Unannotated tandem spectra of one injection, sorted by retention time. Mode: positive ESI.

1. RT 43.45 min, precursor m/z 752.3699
strong (>30%): 184.022
medium (5-30%): 734.656 735.549 611.677 364.255 392.287 497.404 501.342 389.380 689.713

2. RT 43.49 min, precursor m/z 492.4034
strong (>30%): 448.358
medium (5-30%): 475.483 437.220
weak (<5%): 457.493

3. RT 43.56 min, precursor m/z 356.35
strong (>30%): 339.330
medium (5-30%): 338.375

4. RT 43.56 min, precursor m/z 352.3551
strong (>30%): 352.357
medium (5-30%): 335.329 109.101 97.101 95.085 123.116 111.116
weak (<5%): 149.132 135.117 151.148

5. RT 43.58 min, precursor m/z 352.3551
strong (>30%): 335.368 317.356
medium (5-30%): 311.369 267.314 137.161 111.141 318.389
weak (<5%): 283.310 241.231 191.225

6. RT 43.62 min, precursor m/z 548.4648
strong (>30%): 493.289 530.429 531.422
medium (5-30%): 394.312 513.483
weak (<5%): 437.278 490.577 512.750 492.368 532.365

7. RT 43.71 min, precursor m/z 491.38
strong (>30%): 473.477
medium (5-30%): 433.493 474.479 431.489 123.106 435.397 445.464
weak (<5%): 109.146

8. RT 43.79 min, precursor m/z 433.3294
strong (>30%): 275.083 289.123 141.110 127.091 149.011 85.109
medium (5-30%): 293.181 307.172 99.094 415.412

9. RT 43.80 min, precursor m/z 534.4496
strong (>30%): 516.509
medium (5-30%): 517.440 447.156 498.653 478.497 499.503 477.746 474.421 476.565
weak (<5%): 205.152

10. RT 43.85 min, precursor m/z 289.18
strong (>30%): 271.268 191.227
medium (5-30%): 149.159 233.159 163.197 272.325 165.181 243.264 189.124 229.186

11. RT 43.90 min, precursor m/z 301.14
strong (>30%): 283.105 284.216 245.182
medium (5-30%): 227.132 187.114 213.188 155.158 255.179 203.237 282.355

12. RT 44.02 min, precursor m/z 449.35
strong (>30%): 141.109 290.156 142.110 291.129 431.393 309.188 308.200 85.110 289.146
medium (5-30%): 99.089

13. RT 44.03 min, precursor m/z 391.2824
strong (>30%): 148.989 279.162 113.131
medium (5-30%): 166.993 373.421 261.119
weak (<5%): 335.295

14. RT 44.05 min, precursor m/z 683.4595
strong (>30%): 665.713 666.585 624.614 627.575
medium (5-30%): 184.156 581.570 429.160 571.579 284.684 625.826

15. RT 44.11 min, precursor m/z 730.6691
strong (>30%): 184.073
medium (5-30%): 185.077
weak (<5%): 186.079 284.330 207.998 124.999

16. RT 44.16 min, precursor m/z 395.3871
strong (>30%): 109.101 123.117 395.386 149.132 95.085 97.101 111.116 151.148
medium (5-30%): 125.096 137.132

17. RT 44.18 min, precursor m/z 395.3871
strong (>30%): 377.409 359.409
medium (5-30%): 191.184 149.158 123.114 109.096 233.261 378.337 167.063 95.103

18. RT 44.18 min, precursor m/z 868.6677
strong (>30%): 255.231 227.200

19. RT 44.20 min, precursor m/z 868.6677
strong (>30%): 255.233 227.175
medium (5-30%): 850.667 851.713
weak (<5%): 387.273 283.260 683.781

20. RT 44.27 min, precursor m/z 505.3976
strong (>30%): 487.337
medium (5-30%): 407.149 377.440 379.371 459.839 361.428 447.419 471.677 317.097 315.202

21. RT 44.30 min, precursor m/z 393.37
strong (>30%): 137.132 109.101 123.116 95.085 183.138 151.148 393.369 97.101 375.361 165.163

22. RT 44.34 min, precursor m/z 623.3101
strong (>30%): 567.357
medium (5-30%): 606.190 511.336
weak (<5%): 267.260 322.017

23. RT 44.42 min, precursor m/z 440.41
strong (>30%): 340.371
medium (5-30%): 300.345 423.473 283.232 384.318 422.421

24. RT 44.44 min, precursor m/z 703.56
strong (>30%): 184.080
medium (5-30%): 185.048 685.628 186.048

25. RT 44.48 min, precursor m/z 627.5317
strong (>30%): 341.302 314.304
medium (5-30%): 609.401 627.532 339.226 535.283 269.193
weak (<5%): 519.382 571.401 517.381

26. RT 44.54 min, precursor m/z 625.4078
strong (>30%): 607.436 533.364 517.417
medium (5-30%): 515.386 569.376 251.081 339.316 341.156 411.384 503.404

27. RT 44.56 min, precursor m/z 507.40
strong (>30%): 489.425
medium (5-30%): 471.424 461.497 451.340 490.460 448.340
weak (<5%): 447.490 329.357 183.147 449.425

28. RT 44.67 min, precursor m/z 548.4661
strong (>30%): 493.205 530.412
medium (5-30%): 531.439 513.486 512.495
weak (<5%): 488.498 348.313 503.470 265.288

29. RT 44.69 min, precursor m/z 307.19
strong (>30%): 149.035
medium (5-30%): 167.042 289.235 71.022 251.131

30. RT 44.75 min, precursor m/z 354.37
strong (>30%): 284.347
medium (5-30%): 336.343 286.339 298.371 310.336
weak (<5%): 267.118 312.354

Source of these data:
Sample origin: Homo sapiens
Instrument: LTQ Orbitrap Velos
Run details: extract: MPLEx chloroform phase (lipids); treatment: mock infection; time: 12 h; method: lipidomics, positive mode, HSS T3 column, LTQ Orbitrap Velos; material: primary human microvascular endothelial cells
Project: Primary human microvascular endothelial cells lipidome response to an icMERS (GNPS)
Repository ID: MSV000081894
